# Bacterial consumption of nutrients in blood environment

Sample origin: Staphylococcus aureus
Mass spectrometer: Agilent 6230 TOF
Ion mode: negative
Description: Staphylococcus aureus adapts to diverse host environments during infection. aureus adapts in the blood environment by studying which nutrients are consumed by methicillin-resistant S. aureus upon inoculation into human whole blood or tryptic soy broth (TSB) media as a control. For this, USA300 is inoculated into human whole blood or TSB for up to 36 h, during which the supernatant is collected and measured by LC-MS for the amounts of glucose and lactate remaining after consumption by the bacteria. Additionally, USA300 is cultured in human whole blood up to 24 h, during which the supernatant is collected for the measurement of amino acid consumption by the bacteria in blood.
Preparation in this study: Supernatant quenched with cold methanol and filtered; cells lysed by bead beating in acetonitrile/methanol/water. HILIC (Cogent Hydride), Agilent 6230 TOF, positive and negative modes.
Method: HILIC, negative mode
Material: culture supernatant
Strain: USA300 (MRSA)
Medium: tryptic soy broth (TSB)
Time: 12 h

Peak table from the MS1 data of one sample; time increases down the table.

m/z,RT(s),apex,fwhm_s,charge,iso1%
240.855,726,1.2e4,34,-,-
541.252,726,1.2e4,15,1,35
858.388,726,1.1e4,12,1,52
551.279,726,1.0e4,14,-,-
647.335,726,8.4e3,10,1,47
521.264,726,7.5e3,16,-,-
721.386,726,6.6e3,16,-,-
452.212,726,5.8e3,12,-,-
384.224,727,4.3e4,12,1,21
800.429,727,2.0e4,12,1,50
995.494,727,1.7e4,11,1,65
519.269,727,1.6e4,15,-,-
498.215,727,1.3e4,10,-,-
442.183,727,1.1e4,15,-,-
761.406,727,1.0e4,16,1,40
836.414,727,9.7e3,14,1,61
868.417,727,6.3e3,13,1,58
520.199,727,6.2e3,12,-,-
597.283,727,5.9e3,7,-,-
748.311,728,8.6e3,6,1,45
1021.604,728,6.5e3,7,-,-
622.319,728,5.8e3,14,-,-
420.201,729,2.6e4,15,1,29
559.300,729,1.8e4,13,1,40
849.358,729,7.5e3,8,1,45
591.309,729,7.2e3,16,-,-
302.134,729,6.0e3,5,-,-
523.323,730,4.5e4,12,1,35
581.277,730,1.2e4,16,1,36
606.281,730,8.7e3,30,1,46
637.316,730,7.8e3,12,1,36
295.110,731,1.4e4,12,-,-
502.226,731,7.9e3,8,-,-
325.127,731,5.4e3,10,-,-
365.109,732,9.3e3,13,-,-
259.140,732,8.7e3,12,-,-
349.163,732,8.1e3,14,-,-
297.109,732,6.5e3,9,-,-
520.267,732,6.2e3,13,-,-
287.091,733,7.1e3,16,-,-
707.374,733,6.8e3,11,-,-
598.287,733,6.5e3,10,-,-
491.239,733,6.0e3,14,-,-
360.187,734,2.5e4,9,1,20
537.264,734,8.0e3,15,1,45
583.273,734,7.8e3,17,-,-
505.252,734,5.8e3,17,-,-
396.164,735,2.4e4,10,1,19
740.332,735,2.1e4,10,1,51
251.113,735,1.7e4,14,-,-
309.132,735,1.5e4,10,1,23
273.155,735,1.1e4,8,-,-
410.180,735,6.7e3,11,-,-
311.137,735,6.3e3,9,-,-
605.252,735,5.3e3,13,-,-
366.150,735,5.2e3,18,-,-
527.236,736,1.5e4,15,1,32
693.333,736,1.1e4,9,1,45
798.290,736,7.4e3,12,1,53
1035.805,737,5.5e3,6,-,-
645.342,737,5.4e3,15,-,-
624.369,737,5.2e3,13,-,-
829.385,738,7.7e3,9,1,43
1021.592,738,6.5e3,13,-,-
134.890,739,3.1e4,21,1,12
546.279,739,1.3e4,13,-,-
90.140,739,8.8e3,7,-,-
116.927,739,8.5e3,61,-,-
267.122,739,6.5e3,16,-,-
83.975,740,8.6e3,46,-,-
236.968,740,6.8e3,47,-,-
155.865,740,6.2e3,23,-,-
483.199,741,7.4e3,9,-,-
631.328,741,6.7e3,13,1,42
543.287,741,6.6e3,6,-,-
762.348,741,6.3e3,11,1,61
735.294,742,2.9e4,7,1,33
208.932,742,1.5e4,16,-,-
745.325,742,1.0e4,9,1,49
915.435,742,1.0e4,7,1,46
793.254,742,8.5e3,8,1,42
937.417,742,7.7e3,7,1,44
775.303,742,7.2e3,8,1,61
797.281,742,7.1e3,8,-,-
524.221,742,6.4e3,9,-,-
199.804,742,5.8e3,17,-,-
803.281,742,5.4e3,7,1,50
813.310,742,5.4e3,8,1,45
205.839,744,1.0e4,23,-,-
153.867,744,9.5e3,21,-,-
255.821,745,2.7e4,16,1,11
309.086,745,2.4e4,11,1,17
387.103,745,1.7e4,13,1,23
197.807,745,1.1e4,19,-,-
259.815,745,9.4e3,18,-,-
195.810,745,8.4e3,21,-,-
158.845,746,3.8e4,34,-,-
1080.605,746,1.6e4,7,1,66
207.835,746,8.0e3,23,-,-
1138.562,746,6.3e3,7,1,54
132.867,747,4.1e4,52,-,-
81.978,747,2.4e4,39,-,-
166.832,747,2.2e4,33,1,14
163.895,747,1.1e4,38,-,-
232.926,747,7.0e3,8,-,-
94.924,748,2.2e4,32,-,-
90.129,749,9.2e3,5,-,-
222.899,749,5.9e3,13,-,-
155.011,750,2.5e4,34,-,-
826.405,750,8.5e3,7,1,49
327.141,751,4.7e4,8,1,19
502.244,751,3.3e4,8,1,27
310.150,751,1.6e4,7,1,19
429.166,751,6.2e3,6,-,-
521.249,751,5.6e3,7,-,-
264.145,751,5.4e3,8,-,-
630.345,753,3.0e4,5,1,33
208.932,753,1.9e4,16,-,-
771.373,753,1.5e4,4,-,-
652.327,753,1.4e4,5,-,-
157.009,753,9.3e3,35,-,-
154.915,753,6.7e3,10,-,-
420.200,753,5.4e3,4,-,-
210.966,754,1.8e4,62,-,-
98.957,754,1.3e4,21,-,-
592.281,754,5.7e3,5,-,-
413.065,755,1.7e4,6,1,22
491.082,755,1.4e4,6,-,-
337.051,755,8.0e3,5,-,-
537.172,755,8.0e3,6,1,34
182.030,755,6.9e3,48,-,-
111.873,755,6.9e3,14,-,-
540.189,755,5.2e3,6,-,-
164.945,756,3.7e4,22,-,-
92.927,756,3.1e4,33,-,-
460.222,756,2.9e4,5,1,24
335.057,756,2.8e4,15,-,-
374.068,756,1.7e4,24,-,-
263.096,756,1.6e4,6,-,-
232.931,756,1.0e4,17,-,-
90.142,756,9.8e3,7,-,-
615.187,756,8.0e3,6,-,-
306.927,756,7.9e3,25,-,-
218.962,756,7.5e3,25,-,-
222.904,756,6.6e3,9,-,-
414.993,756,6.1e3,20,-,-
172.940,757,3.2e4,60,-,-
357.038,757,1.5e4,20,-,-
129.975,757,1.2e4,9,-,-
375.063,757,9.2e3,27,-,-
353.008,757,8.9e3,20,-,-
270.955,757,8.5e3,70,-,-
475.191,757,8.1e3,34,-,-
121.943,757,7.4e3,48,-,-
126.955,757,6.4e3,58,-,-
531.259,758,8.3e3,4,-,-
316.946,758,6.1e3,23,-,-
743.330,760,7.5e3,6,-,-
660.807,761,3.7e4,6,2,73
671.798,761,2.1e4,6,2,83
589.278,761,1.4e4,4,2,62
682.789,761,1.4e4,5,2,69
1179.565,761,8.4e3,4,-,-
693.781,761,7.7e3,5,2,73
600.267,761,6.9e3,4,2,70
709.790,761,5.2e3,5,2,88
291.120,764,3.7e4,4,-,-
823.392,764,2.4e4,5,1,48
444.210,764,2.2e4,5,-,-
892.396,764,1.9e4,5,1,44
581.305,764,1.6e4,5,1,32
845.373,764,7.1e3,5,-,-
520.254,765,4.3e4,4,1,29
629.362,765,4.2e4,4,-,-
674.324,765,1.6e4,4,-,-
1158.093,765,1.2e4,22,1,30
588.334,765,1.2e4,4,-,-
742.445,765,1.2e4,4,-,-
345.151,765,1.1e4,4,-,-
783.382,765,9.6e3,4,1,46
884.453,765,8.6e3,5,1,45
542.239,765,7.7e3,5,-,-
757.334,765,5.8e3,6,-,-
509.278,766,2.5e4,5,-,-
473.307,766,1.9e4,4,-,-
418.131,766,1.7e4,5,-,-
586.390,766,1.7e4,4,-,-
350.144,766,1.3e4,5,-,-
340.115,766,1.2e4,5,-,-
557.293,766,8.9e3,6,-,-
537.299,766,6.7e3,5,-,-
639.297,766,6.7e3,5,-,-
431.217,767,4.1e4,5,1,25
530.294,767,3.1e4,4,-,-
381.224,767,2.4e4,4,-,-
475.288,767,1.8e4,4,-,-
511.277,767,1.6e4,4,-,-
422.251,767,1.6e4,4,-,-
417.201,767,1.4e4,5,-,-
383.205,767,1.3e4,5,-,-
